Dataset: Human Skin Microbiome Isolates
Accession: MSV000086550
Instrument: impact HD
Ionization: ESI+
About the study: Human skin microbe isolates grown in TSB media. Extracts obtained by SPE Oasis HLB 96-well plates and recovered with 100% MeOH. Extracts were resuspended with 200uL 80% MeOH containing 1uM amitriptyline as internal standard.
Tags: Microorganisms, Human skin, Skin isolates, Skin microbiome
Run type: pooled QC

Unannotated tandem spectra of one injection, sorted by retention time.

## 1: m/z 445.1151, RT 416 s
360.019  35
359.020  100
342.989  36
341.009  33
324.978  23
225.028  76
167.036  66
149.024  65
147.044  23
73.018  34

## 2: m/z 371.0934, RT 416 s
368.417  12
300.049  14
299.051  33
286.993  14
285.998  21
284.997  100
283.018  15
268.967  38
266.987  41
73.017  16

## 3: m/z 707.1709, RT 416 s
707.170  100
361.019  2
359.020  2
357.060  5
356.062  3
355.061  3
301.049  2
299.051  3
284.998  2
223.048  2

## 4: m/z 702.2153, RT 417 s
429.083  20
371.092  18
359.020  46
357.060  19
356.062  37
355.061  100
299.051  56
284.998  36
225.028  22
223.048  43

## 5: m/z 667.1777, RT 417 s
361.018  21
360.021  36
359.020  100
355.061  24
341.008  27
284.998  23
239.079  29
225.027  30
167.036  28
149.023  20

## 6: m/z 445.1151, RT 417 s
360.020  34
359.020  100
342.989  36
341.010  29
324.978  23
225.027  79
167.036  57
149.023  49
147.045  22
73.017  50

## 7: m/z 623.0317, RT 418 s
623.031  83
558.015  31
540.004  100
477.985  35
475.990  21
455.983  20
415.965  17
413.971  12
393.963  21
331.944  14

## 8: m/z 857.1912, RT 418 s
857.190  100
855.215  2
707.166  2
430.082  1
357.061  2
356.057  1
355.058  1
299.046  1
225.029  1
223.049  1

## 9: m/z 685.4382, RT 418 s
685.437  100
429.083  4
360.019  4
359.019  10
356.064  6
355.062  15
299.051  5
284.997  7
223.048  6
167.035  4

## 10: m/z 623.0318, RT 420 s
623.031  81
558.015  38
540.003  100
477.985  38
475.989  23
455.983  19
415.967  12
413.972  16
393.964  22
331.944  11

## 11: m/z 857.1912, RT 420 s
857.190  100
855.214  2
431.079  1
371.090  1
359.022  2
357.060  1
355.060  2
299.049  1
284.995  1
223.049  1

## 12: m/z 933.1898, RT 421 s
933.193  100
931.645  2
931.206  9
676.107  2
675.106  2
359.048  2
359.018  2
299.047  2
221.066  2
80.920  3

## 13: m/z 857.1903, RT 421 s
857.191  100
855.220  2
429.082  1
357.061  2
356.064  1
355.061  2
301.050  1
299.050  2
224.048  1
223.048  1

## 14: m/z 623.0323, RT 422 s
623.031  88
558.014  30
540.005  100
477.986  40
475.990  22
455.984  19
415.967  14
413.971  11
393.964  19
331.944  10

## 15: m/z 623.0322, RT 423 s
623.030  79
558.015  37
540.004  100
477.985  42
475.990  25
455.981  21
415.966  13
413.970  15
393.965  26
331.944  13

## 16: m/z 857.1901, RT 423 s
857.189  100
855.219  3
430.085  1
361.020  1
357.064  2
356.056  1
355.061  2
301.051  1
300.047  1
299.046  1

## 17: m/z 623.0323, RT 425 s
623.031  93
558.015  33
541.006  12
540.004  100
477.985  45
475.988  26
455.982  21
415.967  15
413.970  16
393.964  24

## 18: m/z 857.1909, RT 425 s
857.190  100
855.616  5
855.218  31
854.467  5
853.609  6
853.477  5
687.436  4
686.443  6
647.162  5
200.937  4

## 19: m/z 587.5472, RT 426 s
587.549  100
585.493  2
585.433  5
584.527  1
558.019  1
520.259  2
519.263  4
255.219  2
184.873  3

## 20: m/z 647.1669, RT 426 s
647.166  100
361.017  5
357.054  9
356.063  5
355.061  4
286.996  4
284.998  5
239.063  8
238.064  5
237.063  12

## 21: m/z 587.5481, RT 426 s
587.547  100
585.435  7
584.330  1
558.021  2
520.264  1
519.260  7
355.105  1
184.871  2
80.918  1

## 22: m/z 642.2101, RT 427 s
359.019  34
357.055  22
356.063  45
355.061  100
299.051  67
284.998  47
238.065  25
237.065  83
225.026  22
223.047  26

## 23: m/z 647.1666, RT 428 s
647.166  100
358.059  7
357.059  11
356.059  6
355.062  6
301.047  8
239.063  7
238.066  6
237.065  13
223.049  5

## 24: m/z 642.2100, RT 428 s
359.021  31
357.061  23
356.061  41
355.062  100
299.051  54
284.998  35
238.066  26
237.065  91
225.028  21
223.048  23

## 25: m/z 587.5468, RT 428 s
587.548  100
585.527  1
585.475  2
585.427  1
558.007  1
520.266  1
519.259  3
497.267  1
283.247  1
184.870  1

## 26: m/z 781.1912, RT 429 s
781.191  100
361.017  2
360.018  2
359.021  2
357.058  4
356.063  4
355.062  4
299.052  2
284.999  2
223.048  2

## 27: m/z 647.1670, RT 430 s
647.167  100
357.060  9
356.063  5
355.059  6
301.050  6
299.052  4
284.996  5
239.066  6
238.067  10
237.063  7

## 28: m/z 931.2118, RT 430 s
931.210  100
783.187  5
782.195  4
781.186  8
371.093  2
359.050  2
357.062  2
356.061  3
355.062  2
223.050  2

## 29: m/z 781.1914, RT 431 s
781.191  100
361.018  2
360.021  2
359.020  3
357.059  5
356.063  4
355.061  6
301.049  2
299.052  3
223.048  2

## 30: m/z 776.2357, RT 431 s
429.083  21
371.093  25
359.020  40
357.060  21
356.062  36
355.061  100
299.051  50
284.998  25
225.028  15
223.048  29

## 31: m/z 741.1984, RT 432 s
415.031  25
359.020  61
344.968  20
300.052  26
299.051  100
281.039  29
239.081  28
225.028  23
167.036  32
149.024  28

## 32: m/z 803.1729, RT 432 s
544.118  10
543.117  34
542.119  55
541.119  100
469.097  21
468.098  36
467.097  75
360.050  15
359.049  52
285.026  16

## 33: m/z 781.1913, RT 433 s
781.191  100
361.018  3
359.021  3
357.060  6
356.062  5
355.061  6
300.051  2
299.052  4
284.998  2
223.048  3

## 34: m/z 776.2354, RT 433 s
429.083  20
371.093  27
360.021  13
359.020  39
357.060  22
356.062  36
355.061  100
299.051  50
284.998  26
223.048  31

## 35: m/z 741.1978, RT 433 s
415.029  23
360.021  19
359.020  56
300.051  29
299.051  100
281.039  27
239.080  28
225.027  23
167.036  35
149.024  35

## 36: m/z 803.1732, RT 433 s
544.116  13
543.116  37
542.119  59
541.119  100
469.096  23
468.097  34
467.097  77
360.048  18
359.049  58
285.026  17

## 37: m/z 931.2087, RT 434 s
931.207  100
784.188  9
783.192  20
782.192  26
781.189  38
541.118  8
467.095  9
359.048  7
176.994  5
175.015  5

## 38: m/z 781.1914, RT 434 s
781.191  100
361.019  3
359.020  3
357.059  6
356.062  6
355.061  7
301.049  3
299.052  5
284.998  3
223.048  3

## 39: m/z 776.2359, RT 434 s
429.083  21
371.093  27
359.020  40
357.059  21
356.062  37
355.061  100
299.051  49
284.998  25
281.039  14
223.048  30

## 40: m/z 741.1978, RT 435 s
415.031  22
359.020  51
344.968  16
300.051  29
299.050  100
281.038  24
239.080  29
225.027  22
167.036  33
149.024  29

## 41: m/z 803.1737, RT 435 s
544.117  11
543.116  35
542.119  53
541.119  100
469.095  20
468.098  32
467.097  75
360.050  15
359.048  53
285.027  18

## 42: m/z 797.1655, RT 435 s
797.167  18
615.143  8
542.118  9
541.118  100
467.097  70
359.049  49
299.051  8
285.027  12
211.002  6
136.979  7

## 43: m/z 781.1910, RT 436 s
781.191  100
361.019  3
359.021  3
357.059  7
356.062  7
355.061  8
300.051  3
299.051  5
284.998  3
223.048  4

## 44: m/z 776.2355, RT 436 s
429.083  21
371.093  26
359.020  41
357.060  21
356.062  37
355.061  100
300.051  15
299.051  50
284.998  27
223.048  30

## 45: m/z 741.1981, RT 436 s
415.030  19
359.020  49
355.061  18
300.051  28
299.051  100
281.039  26
239.080  28
225.027  21
167.036  32
149.024  28

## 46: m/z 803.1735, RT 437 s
544.118  11
543.117  36
542.119  54
541.119  100
469.096  21
468.098  34
467.098  76
360.049  17
359.049  55
285.027  16

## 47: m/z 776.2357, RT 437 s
429.082  21
371.093  23
359.020  43
357.060  24
356.062  35
355.062  100
299.051  53
284.998  31
225.028  15
223.048  33

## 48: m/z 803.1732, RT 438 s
544.118  11
543.117  36
542.120  59
541.118  100
469.096  21
468.099  36
467.098  75
360.049  16
359.048  55
285.025  18

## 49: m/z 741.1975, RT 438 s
415.030  22
359.020  51
355.061  20
300.051  27
299.050  100
281.039  28
239.080  31
225.028  21
167.036  39
149.024  32

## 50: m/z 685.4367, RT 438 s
685.437  100

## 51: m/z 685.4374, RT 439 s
685.436  100

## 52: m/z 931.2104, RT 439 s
931.210  100
929.234  2
781.192  2
429.083  1
357.059  1
356.061  2
355.060  3
300.051  1
299.049  2
223.049  2

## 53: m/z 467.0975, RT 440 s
467.098  100
465.284  8
465.228  17
351.166  5
251.115  5
221.103  5
184.870  7
165.066  6
128.929  5
90.949  8

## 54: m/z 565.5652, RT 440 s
565.568  6
327.326  18
311.301  29
310.301  100
309.315  16
299.296  11
284.282  5
283.270  30
282.267  97
281.284  16

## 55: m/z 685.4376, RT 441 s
685.437  100

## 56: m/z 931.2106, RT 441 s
931.210  100
929.239  2
430.086  1
374.073  1
357.058  1
356.066  1
355.067  2
300.055  1
299.049  1
225.042  1

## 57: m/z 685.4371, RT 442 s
685.437  100

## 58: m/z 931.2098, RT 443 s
931.209  100
929.243  4
685.437  1
430.086  1
357.056  1
356.062  2
355.060  2
300.056  1
299.052  1
223.046  1

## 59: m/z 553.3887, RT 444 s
553.386  16
551.630  37
551.346  4
550.627  100
314.174  6
313.170  39
298.333  4

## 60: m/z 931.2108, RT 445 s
931.208  100
929.251  18
685.436  4
313.179  4
226.937  3
184.870  3

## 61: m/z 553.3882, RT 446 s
553.389  10
551.631  59
550.626  100
314.172  8
313.170  38
298.339  10
263.182  3
184.871  3

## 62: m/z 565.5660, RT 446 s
563.384  5
327.329  18
311.302  29
310.300  98
309.315  21
299.294  16
284.282  8
283.271  25
282.267  100
281.283  14

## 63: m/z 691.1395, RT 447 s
691.140  100
689.436  3
688.447  8
687.445  16
357.057  4
313.173  3
311.283  7
301.053  4
299.054  4
224.050  3

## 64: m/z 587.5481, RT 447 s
587.547  100
585.493  1
585.442  1
520.264  1
519.258  2
255.219  1
90.950  1

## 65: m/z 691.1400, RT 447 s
691.139  100
689.502  2
688.447  5
687.444  9
357.062  3
355.062  3
311.283  2
301.049  2
299.049  3
225.031  3

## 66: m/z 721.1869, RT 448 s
721.184  100
686.437  7
685.436  52
359.019  8
357.059  12
356.060  9
355.060  10
299.051  9
239.063  9
237.065  18

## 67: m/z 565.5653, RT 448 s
327.326  19
312.312  6
311.303  26
310.300  85
309.317  12
299.295  26
284.282  9
283.271  18
282.267  100
281.281  17

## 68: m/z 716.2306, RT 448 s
429.080  25
360.021  28
359.018  48
356.061  35
355.061  100
299.053  30
284.997  21
238.066  20
237.064  79
223.048  24

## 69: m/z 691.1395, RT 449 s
691.139  100
688.445  3
687.446  7
357.061  3
356.063  2
311.283  3
300.052  3
299.051  3
225.031  3
223.049  2

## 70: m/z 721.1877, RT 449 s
721.186  100
685.437  22
431.084  6
361.021  9
357.060  9
356.062  8
355.060  8
239.062  7
238.065  6
237.064  13

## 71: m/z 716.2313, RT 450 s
429.082  29
371.092  22
359.021  54
357.064  18
356.065  30
355.061  100
299.051  48
284.999  32
237.065  87
223.048  21

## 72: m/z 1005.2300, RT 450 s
1005.228  100
431.077  2
373.104  2
372.093  2
371.089  2
361.018  2
356.063  4
355.060  2
300.051  3
299.053  2

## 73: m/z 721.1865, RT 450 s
721.187  100
685.437  23
361.019  9
359.021  6
357.058  14
356.063  9
355.060  10
299.052  9
239.065  6
237.065  13

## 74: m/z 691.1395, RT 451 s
691.140  100
689.505  8
689.449  4
688.444  13
687.442  18
357.060  6
355.062  6
311.285  11
225.048  4
184.870  4

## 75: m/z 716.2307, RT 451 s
429.084  19
371.092  17
360.019  18
359.021  51
356.062  43
355.062  100
299.051  46
284.999  24
237.065  78
223.048  24

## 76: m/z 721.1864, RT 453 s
721.186  100
685.437  44
361.018  12
357.060  15
356.062  10
355.060  15
301.048  9
239.065  15
238.067  9
237.064  21

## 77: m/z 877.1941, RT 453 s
615.139  13
543.118  35
542.119  55
541.119  100
469.097  12
468.098  15
467.097  36
434.071  14
433.070  34
359.049  32

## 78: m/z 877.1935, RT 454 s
615.139  12
544.116  12
543.117  37
542.119  54
541.118  100
468.099  14
467.098  37
434.071  12
433.070  31
359.049  34

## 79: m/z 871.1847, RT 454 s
871.187  17
615.138  18
542.121  9
541.118  100
468.107  3
467.098  39
433.070  25
359.049  29
211.003  5
136.979  5

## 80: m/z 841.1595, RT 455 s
841.161  100
355.065  3
221.068  2

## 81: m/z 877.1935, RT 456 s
615.138  12
544.117  11
543.117  32
542.118  48
541.118  100
469.095  10
468.098  16
467.097  38
433.070  30
359.048  32

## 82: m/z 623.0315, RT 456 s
623.031  96
558.014  44
540.004  100
477.983  33
475.989  28
455.986  20
415.965  22
413.971  14
393.963  24
331.943  13

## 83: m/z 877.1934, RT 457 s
615.139  11
544.118  12
543.117  35
542.119  52
541.118  100
469.096  11
468.099  16
467.097  39
433.070  31
359.048  34

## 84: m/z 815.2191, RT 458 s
359.019  26
357.062  18
356.063  35
355.061  100
300.050  23
299.051  63
284.998  28
239.080  49
167.034  22
149.024  20

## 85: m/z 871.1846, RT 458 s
871.183  10
615.136  15
542.122  10
541.118  100
467.097  35
433.071  21
359.049  23
211.004  4
136.977  3

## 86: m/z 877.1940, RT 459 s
615.140  11
544.118  11
543.118  34
542.120  51
541.119  100
469.097  11
468.099  16
467.098  36
433.070  31
359.049  29

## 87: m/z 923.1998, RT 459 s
858.211  20
857.210  38
856.213  48
855.211  64
543.117  35
542.120  48
541.120  100
467.098  38
433.070  42
359.049  44

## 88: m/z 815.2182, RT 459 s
359.018  28
356.063  46
355.062  100
300.053  19
299.050  73
284.998  29
281.039  19
239.080  47
167.036  23
149.023  20

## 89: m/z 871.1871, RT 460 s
871.185  5
615.141  9
542.119  6
541.119  100
467.097  29
433.071  21
359.050  26
285.026  4
211.004  3

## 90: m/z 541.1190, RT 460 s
541.118  100
312.287  2
311.286  2
301.047  7
300.052  3
299.051  4
283.251  2
256.251  4
167.035  3
149.024  2

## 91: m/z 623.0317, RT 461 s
623.031  86
558.014  37
540.003  100
477.986  28
475.987  22
455.982  11
415.961  12
413.969  11
393.963  28
331.944  10

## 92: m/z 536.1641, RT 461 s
415.030  15
344.967  22
301.049  16
300.052  30
299.050  100
281.040  26
239.080  16
167.036  27
149.023  28
147.045  14

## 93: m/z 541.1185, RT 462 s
541.119  100
312.289  1
311.286  3
301.050  4
300.051  2
299.052  2
283.253  2
256.252  3
167.039  2
149.024  2

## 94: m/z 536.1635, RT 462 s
415.028  13
344.965  30
301.049  13
300.051  35
299.051  100
282.041  13
281.039  34
167.037  23
149.024  35
147.045  14

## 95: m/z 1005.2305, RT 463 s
1005.231  100
856.208  1
467.102  1
356.058  2
355.060  2
301.054  2
226.936  3
200.936  1
176.995  2

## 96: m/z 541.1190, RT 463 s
541.119  100
417.031  1
311.284  1
301.049  4
300.051  1
299.050  2
281.039  1
256.250  2
167.036  1
149.024  1

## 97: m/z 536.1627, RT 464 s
415.029  13
344.968  26
301.048  16
300.050  28
299.050  100
282.038  12
281.038  31
225.028  14
167.036  33
149.024  30

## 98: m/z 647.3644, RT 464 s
647.364  100
645.532  1
645.445  1
645.328  2
441.280  2
347.169  2
226.937  1
184.869  2
158.943  2
106.940  1

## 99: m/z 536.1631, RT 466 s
415.031  14
359.021  12
344.967  22
301.048  15
300.051  25
299.051  100
281.038  33
239.080  11
167.036  29
149.024  34

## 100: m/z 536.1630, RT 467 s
415.029  13
359.019  14
344.967  20
301.048  13
300.051  35
299.050  100
281.038  30
167.037  27
149.024  29
147.044  13

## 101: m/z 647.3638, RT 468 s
647.365  100
645.493  4
608.427  4
441.290  3
347.168  2
240.953  2
172.963  2
158.943  2
147.094  2
134.982  2

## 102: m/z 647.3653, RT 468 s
647.364  100
645.468  4
608.422  10
441.286  4
347.172  5
226.937  6
172.960  3
158.944  6
147.096  3
90.952  3

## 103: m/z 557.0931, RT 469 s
555.321  100
553.372  63
179.086  53
158.942  72
137.036  43
132.967  58

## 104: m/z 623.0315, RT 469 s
623.033  74
558.017  23
541.005  14
540.003  100
477.989  32
475.988  14
455.983  16
415.966  16
413.974  13
393.964  17

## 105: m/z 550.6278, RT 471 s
550.627  100
298.338  6
270.226  4
237.096  2
226.935  3
223.080  2
158.944  3
134.981  2
123.020  4
90.951  2

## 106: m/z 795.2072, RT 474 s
795.206  100
361.020  7
359.022  9
357.059  18
356.062  11
355.062  17
300.048  9
299.051  11
239.064  9
237.065  21

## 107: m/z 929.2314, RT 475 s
929.231  100
796.210  8
795.204  13
371.095  8
359.021  10
357.060  13
356.062  18
355.062  26
299.050  9
285.001  8

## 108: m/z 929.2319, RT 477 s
929.230  100
795.204  9
371.092  10
360.022  7
359.021  13
357.059  18
356.061  17
355.061  27
299.051  12
284.997  7

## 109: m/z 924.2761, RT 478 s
430.083  15
429.082  36
371.093  41
359.020  38
357.059  26
356.063  32
355.062  100
299.051  32
284.998  18
223.048  18

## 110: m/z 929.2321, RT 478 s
929.232  100
429.082  8
371.094  11
361.020  9
360.021  7
359.020  12
357.059  17
356.062  18
355.062  29
299.050  11

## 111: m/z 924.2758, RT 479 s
430.084  15
429.083  29
371.092  39
359.020  34
357.060  22
356.062  37
355.061  100
299.050  30
284.999  15
223.048  20

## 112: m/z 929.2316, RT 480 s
929.232  100
371.094  9
360.021  7
359.019  13
357.060  15
356.063  21
355.062  31
299.050  11
284.999  8
223.048  7

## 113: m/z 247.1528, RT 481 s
165.095  7
148.066  22
125.067  3
124.063  100
107.036  10
83.033  3

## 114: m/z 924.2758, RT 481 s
429.083  33
372.093  15
371.093  38
359.020  36
357.059  21
356.062  34
355.061  100
299.051  32
284.999  16
223.048  17

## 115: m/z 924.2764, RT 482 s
429.083  30
372.093  14
371.093  35
359.021  38
357.060  20
356.062  32
355.062  100
299.051  31
284.998  15
223.048  17

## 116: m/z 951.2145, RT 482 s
616.141  11
615.140  20
543.119  35
542.119  51
541.119  100
507.092  12
468.100  12
467.098  31
434.071  14
433.070  38

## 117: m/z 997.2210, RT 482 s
932.229  31
931.231  58
930.232  62
929.232  75
615.139  24
543.117  39
542.119  53
541.119  100
467.098  27
433.070  50

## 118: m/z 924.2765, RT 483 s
429.083  29
371.093  32
360.022  14
359.021  39
357.060  20
356.062  34
355.062  100
299.051  36
284.998  19
223.048  16
